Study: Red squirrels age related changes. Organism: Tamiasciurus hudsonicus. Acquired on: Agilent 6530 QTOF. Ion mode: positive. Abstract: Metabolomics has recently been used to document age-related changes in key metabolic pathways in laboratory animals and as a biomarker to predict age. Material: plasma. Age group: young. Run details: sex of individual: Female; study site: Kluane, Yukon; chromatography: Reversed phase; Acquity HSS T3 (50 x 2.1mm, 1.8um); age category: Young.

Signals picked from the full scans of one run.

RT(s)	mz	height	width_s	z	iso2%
1366	722.451	1.8e3	4	-	-
1366	678.452	1.8e3	4	-	-
1366	467.209	1.7e3	4	-	-
1366	658.411	1.7e3	3	-	-
1366	160.101	6.0e3	4	-	-
1366	508.344	5.4e3	3	-	-
1366	389.270	4.6e3	3	1	-
1366	289.251	4.5e3	4	1	-
1366	650.438	4.5e3	3	-	-
1366	434.789	4.4e3	3	-	-
1366	365.199	4.4e3	3	-	-
1366	341.163	4.3e3	3	-	-
1366	868.556	2.7e3	6	-	-
1367	477.353	3.9e3	3	1	-
1367	326.221	3.8e3	4	-	-
1367	430.179	2.3e3	4	-	-
1367	641.392	1.7e3	3	-	-
1367	321.227	1.7e3	4	-	-
1367	429.298	3.9e3	4	-	-
1367	696.646	3.0e3	3	-	-
1367	639.395	3.0e3	5	-	-
1367	631.448	2.5e3	11	1	-
1368	366.192	5.1e3	6	-	-
1368	428.791	4.5e3	3	-	-
1368	367.194	2.1e3	7	-	-
1368	702.438	1.8e3	5	-	-
1368	307.250	1.8e3	6	-	-
1368	307.195	3.5e3	2	-	-
1368	677.473	3.4e3	3	-	-
1368	854.549	3.3e3	9	1	-
1368	458.343	3.1e3	3	-	-
1368	665.432	2.5e3	5	-	-
1368	721.499	2.4e3	3	-	-
1368	350.192	2.0e3	2	-	-
1368	323.255	1.8e3	7	-	-
1368	167.067	1.8e3	5	-	-
1368	765.526	1.7e3	2	-	-
1368	628.492	1.6e3	2	-	-
1369	273.258	7.3e3	3	1	-
1369	501.375	6.1e3	3	1	-
1369	545.400	5.7e3	2	-	-
1369	686.412	5.6e3	4	-	-
1369	633.460	4.2e3	8	-	-
1369	368.193	2.4e3	3	-	-
1369	674.429	2.3e3	8	1	-
1369	590.428	2.1e3	3	-	-
1369	508.376	8.7e3	3	1	-
1369	530.357	6.9e3	4	1	-
1369	633.453	3.3e3	5	-	-
1369	875.699	2.6e3	5	-	-
1369	497.348	2.4e3	5	-	-
1369	719.466	2.2e3	3	-	-
1369	489.328	2.1e3	5	-	-
1369	716.449	2.0e3	4	-	-
1369	367.283	1.7e3	6	-	-
1370	488.313	6.1e3	3	-	-
1370	139.985	2.2e3	6	-	-
1370	185.107	1.9e3	3	-	-
1370	223.168	1.7e3	5	-	-
1370	453.333	3.6e3	7	-	-
1370	126.986	2.7e3	15	-	-
1370	296.658	1.9e3	5	-	-
1370	620.321	1.8e3	5	-	-
1370	521.338	1.8e3	6	-	-
1371	496.341	7.7e3	9	1	-
1371	297.658	4.6e3	3	-	-
1371	633.308	4.1e3	3	-	-
1371	618.327	3.9e3	5	-	-
1371	318.171	3.2e3	3	-	-
1371	557.361	3.2e3	4	-	-
1371	628.358	3.0e3	4	-	-
1371	619.325	2.7e3	4	-	-
1371	144.969	2.1e3	11	-	-
1371	298.657	1.8e3	4	-	-
1371	146.957	1.7e3	10	-	-
1371	541.388	1.7e3	4	-	-
1371	696.423	3.3e3	6	1	-
1371	405.302	2.9e3	4	-	-
1371	598.385	2.3e3	4	-	-
1372	447.345	2.2e3	6	-	-
1372	406.318	2.1e3	5	-	-
1372	385.238	3.2e3	6	-	-
1372	455.328	2.5e3	3	-	-
1372	631.441	2.4e3	4	-	-
1372	752.452	2.2e3	4	-	-
1372	274.674	1.9e3	2	-	-
1372	329.243	1.7e3	3	-	-
1372	374.726	1.7e3	4	-	-
1373	352.206	7.0e3	3	-	-
1373	307.263	7.0e3	4	-	-
1373	301.212	6.2e3	4	-	-
1373	337.232	6.0e3	4	-	-
1373	341.202	5.9e3	4	-	-
1373	168.615	5.8e3	5	-	-
1373	490.329	5.2e3	4	-	-
1373	399.220	4.9e3	4	-	-
1373	730.464	4.3e3	3	1	-
1373	844.565	4.0e3	5	-	-
1373	383.214	3.4e3	4	-	-
1373	832.563	2.9e3	7	-	-
1373	852.547	2.4e3	5	-	-
1373	519.350	2.4e3	5	-	-
1373	616.421	2.3e3	4	-	-
1373	868.544	1.8e3	8	-	-
1373	627.436	1.8e3	6	-	-
1373	393.221	8.1e3	4	1	-
1373	363.183	8.1e3	4	1	33
1373	345.211	7.0e3	4	-	-
1373	712.452	5.1e3	4	1	-
1373	416.225	4.2e3	3	-	-
1373	370.217	3.7e3	3	-	-
1373	690.466	3.5e3	4	1	-
1373	406.181	3.4e3	5	1	-
1373	338.201	3.1e3	4	-	-
1373	425.228	3.0e3	4	-	-
1373	573.416	2.5e3	4	-	-
1373	613.435	2.4e3	2	-	-
1373	626.453	2.3e3	3	-	-
1373	520.347	2.3e3	5	-	-
1373	845.598	2.3e3	3	1	-
1373	635.439	2.1e3	4	-	-
1373	722.450	2.1e3	5	-	-
1373	602.443	1.9e3	3	-	-
1373	361.186	1.8e3	4	-	-
1373	809.649	1.8e3	5	-	-
1374	331.265	5.1e3	3	1	27
1374	353.243	4.1e3	4	-	-
1374	387.186	3.3e3	2	-	-
1374	710.442	2.3e3	5	-	-
1374	523.360	2.2e3	6	-	-
1374	189.126	1.8e3	4	-	-
1374	615.435	1.6e3	8	-	-
1374	431.317	6.4e3	3	-	-
1374	858.582	4.6e3	4	1	-
1374	599.395	3.8e3	3	-	-
1374	563.400	2.1e3	6	-	-
1374	557.382	2.0e3	5	-	-
1374	169.114	2.0e3	4	-	-
1374	435.326	1.9e3	7	-	-
1374	369.347	1.9e3	4	-	-
1374	580.420	1.7e3	3	-	-
1375	126.087	1.8e3	6	-	-
1375	545.386	6.0e3	7	-	-
1375	176.953	2.9e3	12	-	-
1375	147.952	2.2e3	13	-	-
1375	437.775	1.9e3	3	-	-
1376	213.640	2.9e3	4	-	-
1376	495.336	2.7e3	4	-	-
1376	671.572	2.2e3	6	-	-
1376	161.606	4.7e3	2	-	-
1376	154.017	2.4e3	2	-	-
1377	57.070	3.0e3	5	-	-
1377	606.443	2.2e3	7	-	-
1377	85.101	1.8e3	6	-	-
1377	367.218	6.6e3	4	-	-
1377	365.267	5.8e3	6	-	-
1377	561.384	4.3e3	5	1	-
1377	832.556	4.1e3	4	1	-
1377	337.264	3.5e3	4	-	-
1377	850.529	3.4e3	4	1	81
1377	71.086	2.1e3	5	-	-
1377	323.230	2.1e3	3	-	-
1377	607.448	1.9e3	6	-	-
1377	735.520	1.8e3	3	-	-
1377	397.143	1.8e3	4	-	-
1377	634.468	1.7e3	7	-	-
1378	310.310	6.0e3	3	-	-
1378	337.184	5.9e3	4	1	-
1378	379.205	5.5e3	3	-	-
1378	384.204	5.4e3	3	1	-
1378	432.194	5.1e3	4	1	-
1378	368.207	5.0e3	4	-	-
1378	856.565	4.9e3	4	1	-
1378	339.287	4.4e3	3	-	-
1378	625.446	4.4e3	4	-	-
1378	615.452	4.2e3	4	-	-
1378	828.538	3.8e3	4	1	-
1378	854.551	3.8e3	4	1	-
1378	837.549	3.6e3	3	-	-
1378	868.563	3.6e3	4	-	-
1378	181.622	3.5e3	4	-	-
1378	467.207	3.3e3	5	-	-
1378	647.462	3.2e3	4	-	-
1378	560.378	3.2e3	4	-	-
1378	631.461	3.2e3	3	1	-
1378	613.437	3.2e3	4	-	-
1378	728.477	2.7e3	5	-	-
1378	808.575	2.7e3	5	-	-
1378	880.559	2.7e3	3	1	-
1378	879.574	2.5e3	3	-	-
1378	925.723	2.3e3	10	1	-
1378	894.553	2.3e3	6	-	-
1378	780.546	2.3e3	4	-	-
1378	896.564	2.2e3	5	-	-
1378	714.467	2.2e3	6	1	-
1378	442.241	2.1e3	3	-	-
1378	806.557	2.1e3	4	1	-
1378	617.461	2.0e3	4	-	-
1378	669.444	1.9e3	3	-	-
1378	520.342	1.9e3	15	-	-
